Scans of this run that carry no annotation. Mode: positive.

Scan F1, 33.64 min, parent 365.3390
#m/z	height
365.3400	1.000
109.1005	0.575
123.1162	0.518
113.0590	0.423
137.1318	0.381
151.1474	0.352
95.0848	0.333
97.1005	0.262
155.1060	0.247
137.0955	0.241

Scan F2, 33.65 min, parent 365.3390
#m/z	height
347.3410	1.000
319.3868	0.173
329.3258	0.149
309.2632	0.137
239.1884	0.130
281.3128	0.129
307.2725	0.106
267.2284	0.104
253.2137	0.103
197.1823	0.095

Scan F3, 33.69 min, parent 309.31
#m/z	height
291.2713	1.000
123.0985	0.261
165.1473	0.239
109.0889	0.209
111.1104	0.161
273.3008	0.161
151.1566	0.159
253.1299	0.122
277.1500	0.109
263.3181	0.094

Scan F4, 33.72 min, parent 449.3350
#m/z	height
431.3966	1.000
419.4466	0.141
413.4004	0.096
391.3942	0.088
123.1293	0.074
151.1904	0.065
432.3918	0.065
393.3073	0.064
389.3920	0.063
403.4901	0.055

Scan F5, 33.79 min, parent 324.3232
#m/z	height
307.2921	1.000
279.1439	0.838
282.3196	0.557
289.3215	0.501
306.3249	0.323
240.2080	0.156
226.2585	0.154
254.1790	0.111
109.1176	0.104
268.2705	0.102

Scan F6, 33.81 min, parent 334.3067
#m/z	height
317.3170	1.000
167.0799	0.219
125.1592	0.138
149.1360	0.118
111.1392	0.113
137.1625	0.108
97.1350	0.106
205.1801	0.093
233.2314	0.089
151.1952	0.083

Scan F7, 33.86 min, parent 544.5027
#m/z	height
432.4047	1.000
405.4056	0.425
488.3333	0.188
433.4677	0.115
431.4457	0.095
526.4575	0.084
489.3488	0.081
527.4969	0.066
140.1334	0.059
487.4166	0.058

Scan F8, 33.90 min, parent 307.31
#m/z	height
289.2964	1.000
251.0953	0.269
163.1527	0.208
205.1521	0.198
123.1302	0.143
97.1211	0.136
149.1589	0.135
233.2422	0.120
111.1492	0.118
290.2104	0.112

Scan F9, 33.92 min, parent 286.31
#m/z	height
268.3176	1.000
177.1520	0.086
244.2539	0.058
258.2990	0.057
229.2405	0.043
213.0818	0.035

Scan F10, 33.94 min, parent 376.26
#m/z	height
207.1049	1.000
208.1276	0.934
264.2757	0.722
358.3749	0.695
359.2488	0.661
263.2243	0.407
320.2550	0.305
293.3100	0.293
321.2036	0.187
302.0906	0.179

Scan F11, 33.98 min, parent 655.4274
#m/z	height
638.3831	1.000
637.5605	0.619
543.4622	0.435
599.4505	0.311
597.6304	0.192
595.4583	0.166
529.5049	0.107
567.3411	0.095
553.3585	0.091
523.5057	0.091

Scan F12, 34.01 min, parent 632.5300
#m/z	height
519.4886	1.000
520.4630	0.655
518.4999	0.260
477.4440	0.128
476.4736	0.117
478.4379	0.041
614.6677	0.037

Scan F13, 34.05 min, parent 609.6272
#m/z	height
312.3228	1.000
591.5016	0.278
553.3432	0.272
592.5161	0.189
355.0870	0.183
597.9827	0.161
298.3001	0.156
299.3635	0.100
554.3337	0.066
283.3021	0.044

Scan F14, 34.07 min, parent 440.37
#m/z	height
423.3595	1.000
422.4921	0.177
405.3840	0.036

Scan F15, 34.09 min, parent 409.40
#m/z	height
391.3892	1.000
409.3995	0.535
353.3192	0.411
123.1069	0.227
373.4263	0.177
137.1414	0.083
109.1364	0.076
165.1900	0.071
193.2033	0.071
392.3921	0.064

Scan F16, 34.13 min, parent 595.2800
#m/z	height
578.2918	1.000
298.2891	0.993
239.1977	0.349
577.6402	0.330
321.9771	0.322
576.6553	0.135
539.3613	0.101
492.3520	0.077
537.4623	0.065
583.6588	0.063

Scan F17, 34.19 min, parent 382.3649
#m/z	height
354.4209	1.000
364.3813	0.509
323.3441	0.090
324.3701	0.071
322.3353	0.061
365.3808	0.057
340.3501	0.044
284.2874	0.038
282.3251	0.033

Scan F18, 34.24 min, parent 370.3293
#m/z	height
352.3362	1.000
334.2919	0.238
328.3200	0.119
323.3616	0.049
335.3747	0.044
353.3173	0.034
324.3178	0.033

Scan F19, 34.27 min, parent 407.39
#m/z	height
389.3868	1.000
349.3758	0.205
123.0826	0.160
295.1591	0.131
109.1248	0.119
351.2909	0.103
371.4530	0.102
165.1727	0.091
151.1575	0.087
390.3859	0.054

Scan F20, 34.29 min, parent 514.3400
#m/z	height
458.2784	1.000
402.1948	0.161
459.2643	0.052
496.5487	0.039

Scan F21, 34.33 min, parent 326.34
#m/z	height
267.2482	1.000
308.3002	0.438
284.3233	0.307
228.2581	0.161
256.3050	0.152
290.2540	0.138
298.3673	0.076
309.3099	0.074
258.2639	0.070
123.1249	0.058

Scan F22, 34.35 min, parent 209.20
#m/z	height
191.0760	1.000
149.0396	0.937
167.0340	0.526
151.1778	0.042
163.2087	0.032

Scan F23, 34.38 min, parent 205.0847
#m/z	height
205.0859	1.000
135.1166	0.593
135.0798	0.549
149.1311	0.457
121.1008	0.351
184.8390	0.239
156.1968	0.225

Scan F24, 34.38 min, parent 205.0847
#m/z	height
148.9959	1.000
163.2107	0.067
121.1106	0.044
163.9682	0.043
147.0205	0.038

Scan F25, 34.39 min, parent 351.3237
#m/z	height
137.1320	1.000
183.1373	0.822
109.1006	0.814
123.1163	0.814
333.3138	0.708
351.3208	0.683
95.0848	0.577
151.1474	0.482
97.1005	0.420
111.1162	0.347

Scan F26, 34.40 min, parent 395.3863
#m/z	height
109.1006	1.000
123.1163	0.886
111.1163	0.714
151.1475	0.670
97.1005	0.568
137.1319	0.542
395.3867	0.468
95.0848	0.451
165.1630	0.385
149.1319	0.372

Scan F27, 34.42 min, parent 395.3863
#m/z	height
377.3846	1.000
359.3507	0.208
151.1453	0.132
109.0863	0.130
351.4327	0.109
165.1745	0.105
137.1041	0.102
335.3100	0.102
191.1646	0.098
123.1148	0.096

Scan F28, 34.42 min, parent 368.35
#m/z	height
368.3525	1.000
350.3400	0.470
298.3090	0.225
282.3144	0.096
112.0751	0.079
310.3091	0.077
326.3403	0.057
340.3558	0.054
270.3151	0.032
322.3450	0.030

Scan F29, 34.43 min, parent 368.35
#m/z	height
350.3499	1.000
368.3455	0.609
340.3317	0.200
298.3095	0.134
310.3242	0.082
282.3087	0.044
351.2990	0.041
332.3445	0.033

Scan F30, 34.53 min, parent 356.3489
#m/z	height
338.3410	1.000
184.2053	0.743
212.2364	0.723
310.3457	0.531
339.3246	0.279
240.2675	0.220
156.1741	0.201
326.3401	0.177
300.3251	0.158
284.3307	0.128

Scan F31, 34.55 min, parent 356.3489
#m/z	height
338.3127	1.000
339.3164	0.444
300.3246	0.145
328.2993	0.109
296.3632	0.065
212.2327	0.060
295.3399	0.046
314.2939	0.044
240.3044	0.035

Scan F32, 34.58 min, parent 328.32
#m/z	height
328.3193	1.000
298.3089	0.817
280.2983	0.044
300.2885	0.033

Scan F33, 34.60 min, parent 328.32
#m/z	height
298.2949	1.000
311.2867	0.341
310.2794	0.135
300.2810	0.058

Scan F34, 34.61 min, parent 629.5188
#m/z	height
629.5202	1.000
517.3952	0.429
431.3348	0.221
543.4592	0.090
475.3975	0.075
487.3968	0.030
461.3329	0.030
363.2726	0.023
614.4969	0.020

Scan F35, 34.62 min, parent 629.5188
#m/z	height
517.4221	1.000
431.4041	0.190
543.5123	0.147
487.4360	0.071
461.3972	0.048
518.4849	0.039
364.3134	0.035
475.4816	0.031

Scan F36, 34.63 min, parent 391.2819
#m/z	height
149.0050	1.000
279.1319	0.894
113.1167	0.271
167.0210	0.207
261.0108	0.180
373.3431	0.104

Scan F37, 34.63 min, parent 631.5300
#m/z	height
631.5295	1.000
518.4007	0.141
519.4039	0.114
476.4032	0.063
432.3375	0.031
475.3983	0.027
477.4062	0.026
433.3413	0.017
545.4667	0.011
431.3329	0.011

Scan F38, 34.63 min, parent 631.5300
#m/z	height
518.5698	1.000
519.4593	0.542
517.6723	0.133
476.4778	0.100
432.4167	0.086
544.5453	0.073
475.5091	0.062
477.4539	0.045
545.5276	0.040
431.4257	0.033

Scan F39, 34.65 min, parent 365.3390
#m/z	height
113.0590	1.000
109.1005	0.935
123.1162	0.781
137.1318	0.667
95.0847	0.548
151.1474	0.530
123.0798	0.344
137.0954	0.342
155.1060	0.256
151.1110	0.250

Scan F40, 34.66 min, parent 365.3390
#m/z	height
347.3346	1.000
319.3485	0.301
281.2683	0.278
239.2187	0.229
225.2092	0.221
267.2339	0.202
211.1469	0.198
253.2104	0.195
295.2720	0.172
309.2906	0.146

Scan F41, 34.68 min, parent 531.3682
#m/z	height
475.3369	1.000
513.4149	0.541
419.2588	0.093
474.7091	0.079
486.4890	0.071
489.4606	0.061
457.3535	0.049
514.4397	0.037
473.7181	0.032

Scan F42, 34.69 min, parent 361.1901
#m/z	height
361.1911	1.000
305.1287	0.805
249.0666	0.221

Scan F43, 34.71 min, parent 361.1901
#m/z	height
305.1186	1.000
343.3528	0.042
306.1026	0.038
249.1554	0.035

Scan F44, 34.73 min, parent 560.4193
#m/z	height
417.2543	1.000
473.3124	0.483
361.1905	0.482
459.2636	0.306
204.1031	0.218
503.3205	0.181
359.8557	0.180
249.0578	0.169
250.1759	0.169
140.1712	0.163

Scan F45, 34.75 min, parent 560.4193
#m/z	height
542.5815	1.000
473.4649	0.501
543.4883	0.303
504.2988	0.289
515.3871	0.264
541.5134	0.173
476.2967	0.157
441.2871	0.132
503.3438	0.115
514.3854	0.106

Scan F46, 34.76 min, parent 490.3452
#m/z	height
473.3386	1.000
472.3508	0.479
455.3982	0.141
329.1623	0.125
151.1345	0.115
454.3046	0.055
434.4434	0.051
378.2976	0.041

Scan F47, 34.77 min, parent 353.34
#m/z	height
109.1005	1.000
149.1318	0.519
123.1161	0.510
111.1161	0.453
95.0847	0.401
151.1472	0.379
97.1005	0.377
125.0955	0.362
137.1317	0.344
335.3285	0.252

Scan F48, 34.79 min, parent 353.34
#m/z	height
335.3438	1.000
317.3512	0.425
191.1842	0.206
149.1360	0.139
123.0991	0.120
125.1658	0.105
111.0975	0.101
167.1818	0.095
109.1111	0.085
297.3290	0.082

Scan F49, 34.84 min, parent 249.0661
#m/z	height
231.2067	1.000
165.2153	0.324
179.1852	0.323
149.1529	0.299
221.1753	0.172
193.1741	0.171
161.1259	0.160
191.1173	0.156
137.1155	0.150
95.0952	0.129

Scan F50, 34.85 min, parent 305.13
#m/z	height
249.0658	1.000
249.7940	0.035

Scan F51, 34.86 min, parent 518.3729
#m/z	height
417.2538	1.000
361.1911	0.661
473.3155	0.511
432.3379	0.070

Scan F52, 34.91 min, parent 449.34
#m/z	height
431.4353	1.000
419.4266	0.183
413.4503	0.107
123.1133	0.094
391.4604	0.080
393.2696	0.079
432.4175	0.067
403.4695	0.058
109.1333	0.055
323.3987	0.044

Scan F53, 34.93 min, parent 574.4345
#m/z	height
556.5154	1.000
516.4233	0.642
557.5189	0.641
529.5456	0.381
555.6215	0.265
473.2390	0.261
518.3818	0.235
519.0629	0.221
462.3742	0.182
461.4653	0.166

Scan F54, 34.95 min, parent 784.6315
#m/z	height
361.1909	1.000
417.2534	0.908
312.3244	0.734
184.0726	0.652
473.3163	0.235
312.3613	0.199
207.9962	0.063

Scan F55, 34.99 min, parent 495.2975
#m/z	height
477.4827	1.000
439.2272	0.171
478.4378	0.156
435.3576	0.111
476.5716	0.088
449.5173	0.050
421.3296	0.048
210.2312	0.044
453.3446	0.039
437.3969	0.031

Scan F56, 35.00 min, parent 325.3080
#m/z	height
307.2979	1.000
97.1005	0.486
95.0848	0.478
111.1159	0.422
282.3141	0.384
109.1006	0.318
289.2877	0.298
123.1161	0.259
149.1316	0.227
135.1162	0.201

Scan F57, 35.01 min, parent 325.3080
#m/z	height
307.2832	1.000
257.2519	0.336
289.2701	0.336
69.0918	0.259
137.1289	0.132
283.3431	0.106
123.1323	0.102
267.1770	0.099
269.2114	0.093
308.3780	0.090

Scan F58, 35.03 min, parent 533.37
#m/z	height
515.4866	1.000
475.4582	0.257
474.4746	0.223
473.4402	0.192
516.4248	0.154
477.4603	0.079
488.4013	0.072
514.5652	0.055
421.3477	0.054
459.3632	0.043

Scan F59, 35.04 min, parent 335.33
#m/z	height
335.3310	1.000
123.1162	0.141
109.1005	0.125
167.1423	0.092
317.3190	0.081
111.1162	0.078
191.1786	0.076
125.0954	0.072
95.0848	0.069
137.1319	0.067

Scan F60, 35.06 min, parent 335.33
#m/z	height
317.3023	1.000
191.1659	0.327
167.1446	0.295
233.2665	0.159
109.1495	0.145
125.1288	0.144
149.1601	0.143
177.1715	0.128
137.1306	0.098
277.2815	0.098

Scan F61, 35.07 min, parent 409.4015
#m/z	height
123.1163	1.000
109.1006	0.960
111.1162	0.605
97.1005	0.601
137.1320	0.568
95.0848	0.532
151.1475	0.511
125.1319	0.351
165.1632	0.293
353.2453	0.285

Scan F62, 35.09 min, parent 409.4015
#m/z	height
391.3854	1.000
373.3640	0.202
353.2845	0.149
151.1536	0.138
123.1225	0.136
109.0810	0.101
165.1602	0.100
137.0982	0.082
349.3345	0.071
193.2094	0.071

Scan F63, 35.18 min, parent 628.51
#m/z	height
517.4580	1.000
431.3848	0.249
543.4886	0.167
487.4666	0.085
461.3891	0.058
475.4776	0.051
364.3570	0.038
518.2498	0.031

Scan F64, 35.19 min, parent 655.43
#m/z	height
543.3953	1.000
599.2517	0.553
211.1004	0.327
123.0405	0.294
486.1593	0.292
652.0500	0.285
294.8290	0.281
540.4318	0.273
630.3735	0.272
92.8914	0.252

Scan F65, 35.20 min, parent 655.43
#m/z	height
543.4103	1.000
638.3138	0.711
637.6105	0.651
599.4064	0.475
597.5583	0.339
529.4749	0.129
356.3586	0.097
371.2571	0.095
311.3618	0.094
579.7379	0.092

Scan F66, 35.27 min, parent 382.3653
#m/z	height
354.3574	1.000
364.3476	0.784
382.3686	0.448
323.3576	0.140
365.3511	0.132
324.3522	0.073
340.3349	0.070
355.0672	0.057
352.3708	0.055
284.2572	0.055

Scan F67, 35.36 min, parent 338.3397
#m/z	height
321.2857	1.000
303.3208	0.480
254.2562	0.051
212.2033	0.050
268.3258	0.049
240.2393	0.042
226.2007	0.042
282.3497	0.037
198.2214	0.033

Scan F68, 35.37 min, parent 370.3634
#m/z	height
352.3602	1.000
314.3094	0.197
335.3375	0.179
353.2891	0.117
334.3597	0.083
296.3228	0.059
324.3566	0.056
340.4135	0.051
325.3161	0.044
323.2973	0.040

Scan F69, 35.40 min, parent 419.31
#m/z	height
363.2281	1.000
127.1061	0.640
275.0998	0.569
293.1395	0.562
401.3405	0.495
362.2529	0.369
402.3677	0.121
261.1935	0.117
149.0587	0.115
279.1738	0.109

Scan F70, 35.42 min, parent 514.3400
#m/z	height
458.2978	1.000
402.2423	0.158
459.2892	0.069

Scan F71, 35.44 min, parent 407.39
#m/z	height
389.3718	1.000
407.3923	0.385
349.3958	0.226
123.1051	0.150
295.1161	0.142
371.4117	0.112
151.0880	0.090
109.1131	0.079
351.2897	0.073
137.1316	0.069

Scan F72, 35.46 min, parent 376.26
#m/z	height
207.1307	1.000
208.1215	0.993
358.3193	0.822
264.2354	0.671
359.2950	0.525
263.1967	0.496
293.2617	0.366
320.2535	0.351
302.2149	0.222
123.1127	0.153

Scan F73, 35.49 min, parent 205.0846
#m/z	height
205.0849	1.000
149.1323	0.817
135.1166	0.730
177.1279	0.515
121.1002	0.417
163.1112	0.392
135.0789	0.377

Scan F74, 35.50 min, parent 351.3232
#m/z	height
137.1319	1.000
109.1006	0.951
123.1162	0.931
351.3206	0.761
95.0848	0.624
183.1372	0.589
333.3135	0.582
151.1475	0.485
97.1004	0.409
111.1162	0.353

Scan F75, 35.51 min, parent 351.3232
#m/z	height
333.3172	1.000
267.2232	0.182
315.3115	0.150
207.2058	0.149
253.2225	0.129
305.3116	0.126
239.2079	0.117
225.1699	0.110
165.1665	0.100
281.2627	0.098

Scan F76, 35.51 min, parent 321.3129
#m/z	height
321.3137	1.000
303.3036	0.187
97.1005	0.103
95.0848	0.078
109.1007	0.078
111.1163	0.070
123.1163	0.057
135.1163	0.050
149.1319	0.042
121.1006	0.039

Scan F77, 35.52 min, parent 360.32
#m/z	height
360.3224	1.000
305.1285	0.915
249.0666	0.270

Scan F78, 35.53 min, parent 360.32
#m/z	height
305.1424	1.000

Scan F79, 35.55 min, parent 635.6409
#m/z	height
338.3313	1.000
579.3782	0.440
298.3098	0.126
617.5495	0.115
580.3995	0.073
523.3467	0.061
618.5353	0.040

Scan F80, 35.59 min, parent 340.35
#m/z	height
323.3811	1.000
305.3646	0.471
304.3551	0.055
242.2904	0.035
284.3533	0.032

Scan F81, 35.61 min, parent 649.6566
#m/z	height
338.2728	1.000
631.5573	0.339
593.3331	0.164
589.4832	0.144
632.4680	0.110
591.4286	0.100
575.5388	0.079
363.2929	0.049
340.0107	0.048
517.4389	0.042

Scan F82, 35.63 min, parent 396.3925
#m/z	height
378.3606	1.000
396.3894	0.758
354.3786	0.366
368.4376	0.198
360.3566	0.176
379.4083	0.130
336.4129	0.115
323.3878	0.115
327.1769	0.091
350.3932	0.085

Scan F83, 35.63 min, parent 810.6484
#m/z	height
184.0723	1.000
361.1909	0.362
227.1989	0.173
207.9986	0.103
656.0407	0.067
305.1263	0.067
458.0754	0.062
543.1949	0.059
98.9032	0.058
132.8874	0.056

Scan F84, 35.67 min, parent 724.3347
#m/z	height
630.5402	1.000
707.4667	0.206
706.5475	0.125
705.6233	0.063
663.6718	0.056
664.6740	0.055
629.4178	0.054
689.5868	0.050
666.5810	0.047
364.2654	0.046

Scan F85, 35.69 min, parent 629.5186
#m/z	height
629.5200	1.000
518.3978	0.679
517.3953	0.506
431.3347	0.326
432.3378	0.303
544.4626	0.134
475.3975	0.128
476.4007	0.116
543.4594	0.089
488.4004	0.047

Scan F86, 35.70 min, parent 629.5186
#m/z	height
517.4264	1.000
518.3292	0.843
431.3173	0.206
543.4570	0.133
544.4518	0.127
432.3131	0.127
487.4178	0.071
488.4080	0.059
461.3687	0.055
364.2981	0.046

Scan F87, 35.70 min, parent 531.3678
#m/z	height
513.4183	1.000
475.4001	0.631
486.3615	0.125
474.5368	0.118
419.2614	0.106
457.4135	0.096
514.4855	0.080
473.4187	0.075
485.3110	0.041
417.3988	0.038

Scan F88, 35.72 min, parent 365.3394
#m/z	height
113.0591	1.000
109.1006	0.972
123.1163	0.944
137.1320	0.706
95.0849	0.668
151.1475	0.526
137.0956	0.415
123.0799	0.362
97.1005	0.319
151.1111	0.267

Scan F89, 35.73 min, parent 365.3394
#m/z	height
347.3626	1.000
319.3615	0.282
281.2382	0.268
239.1909	0.232
225.1939	0.218
267.2171	0.210
253.2391	0.190
295.2375	0.183
197.1848	0.162
211.1779	0.157

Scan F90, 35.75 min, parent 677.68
#m/z	height
339.3745	1.000
338.3586	0.575
340.3641	0.525
659.6332	0.150
621.3265	0.092
565.4868	0.084
660.6506	0.080
661.6368	0.038
619.7647	0.031
617.5704	0.031

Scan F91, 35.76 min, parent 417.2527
#m/z	height
361.1911	1.000
305.1287	0.264
417.2538	0.117

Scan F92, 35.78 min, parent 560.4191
#m/z	height
542.5468	1.000
473.3304	0.856
543.5416	0.441
541.6580	0.232
504.4973	0.225
502.4276	0.152
476.4523	0.149
515.5065	0.121
500.4351	0.108
498.5426	0.098

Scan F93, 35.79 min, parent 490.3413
#m/z	height
378.1891	1.000
377.1858	0.375
434.2517	0.322
321.1238	0.155
322.1277	0.142
472.4289	0.133
123.0808	0.080
376.3033	0.064
410.0717	0.060
389.9747	0.057

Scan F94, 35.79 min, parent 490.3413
#m/z	height
434.2873	1.000
472.5120	0.400
473.4689	0.254
433.3739	0.202
378.2638	0.094
471.4470	0.039
455.5011	0.037

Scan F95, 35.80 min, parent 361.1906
#m/z	height
361.1912	1.000
305.1287	0.968
306.1322	0.906
249.0666	0.303
250.0698	0.174

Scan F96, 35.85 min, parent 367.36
#m/z	height
349.3254	1.000
331.3157	0.265
123.0893	0.137
311.3353	0.113
137.0758	0.110
109.1250	0.085
191.2363	0.084
111.1490	0.079
149.0931	0.072
97.1207	0.067

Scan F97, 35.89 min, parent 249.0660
#m/z	height
231.2308	1.000
151.1611	0.142
137.0993	0.132
165.0494	0.131
207.1911	0.111
175.1977	0.111
123.1448	0.094
193.1622	0.080
135.1333	0.071
109.0985	0.065

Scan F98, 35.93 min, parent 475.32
#m/z	height
419.3015	1.000
418.3776	0.573
363.2868	0.122
417.3409	0.061
362.2758	0.057
457.4534	0.040

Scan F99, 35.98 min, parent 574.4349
#m/z	height
556.5703	1.000
227.2542	0.527
557.4589	0.494
518.8878	0.423
255.2227	0.399
516.4719	0.369
565.3104	0.300
256.3123	0.300
228.2541	0.224
515.5423	0.183

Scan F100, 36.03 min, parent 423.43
#m/z	height
405.4153	1.000
99.1131	0.607
140.1186	0.556
367.2980	0.460
155.1603	0.385
350.3945	0.196
377.3936	0.195
406.4335	0.164
123.1023	0.150
387.4759	0.103

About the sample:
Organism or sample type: Homo sapiens
MS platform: LTQ Orbitrap Velos
Study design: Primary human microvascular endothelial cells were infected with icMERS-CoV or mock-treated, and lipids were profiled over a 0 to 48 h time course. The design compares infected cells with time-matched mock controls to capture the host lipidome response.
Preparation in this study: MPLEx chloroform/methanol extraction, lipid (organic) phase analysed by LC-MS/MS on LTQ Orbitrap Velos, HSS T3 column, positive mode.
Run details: treatment: icMERS-CoV infection; material: primary human microvascular endothelial cells; time: 48 h; extract: MPLEx chloroform phase (lipids); method: lipidomics, positive mode, HSS T3 column, LTQ Orbitrap Velos
Title: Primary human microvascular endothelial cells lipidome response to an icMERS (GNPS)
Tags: omics, lipidomics, MERS-CoV
Repository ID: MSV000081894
